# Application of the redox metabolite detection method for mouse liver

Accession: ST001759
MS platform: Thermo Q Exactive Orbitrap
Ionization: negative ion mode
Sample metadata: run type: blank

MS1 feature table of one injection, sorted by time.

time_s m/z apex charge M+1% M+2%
1243 172.917 1.5e4 - - -
1243 194.940 1.5e4 - - -
1243 173.118 1.4e4 - - -
1243 170.997 1.3e4 - - -
1243 149.061 1.3e4 - - -
1243 242.221 1.1e4 - - -
1244 163.113 1.6e4 - - -
1244 256.916 1.6e4 - - -
1244 72.970 1.5e4 - - -
1246 273.883 2.2e4 - - -
1246 296.883 1.7e4 - - -
1246 278.882 1.4e4 - - -
1246 254.932 1.4e4 - - -
1246 450.817 1.2e4 - - -
1247 306.985 2.1e4 - - -
1247 105.056 1.5e4 - - -
1249 255.901 2.0e4 - - -
1249 211.134 1.6e4 - - -
1249 149.061 1.4e4 - - -
1249 145.087 1.4e4 - - -
1249 315.886 1.2e4 - - -
1250 213.143 1.7e4 - - -
1250 143.035 1.7e4 - - -
1250 346.878 1.2e4 - - -
1250 352.869 1.2e4 - - -
1252 199.134 1.9e4 - - -
1252 234.933 1.3e4 - - -
1252 228.927 1.2e4 - - -
1253 296.884 1.3e4 - - -
1255 130.051 1.6e4 - - -
1255 300.905 1.2e4 - - -
1256 253.144 1.3e4 - - -
1256 236.106 1.2e4 - - -
1258 329.925 2.3e4 - - -
1258 251.165 1.3e4 - - -
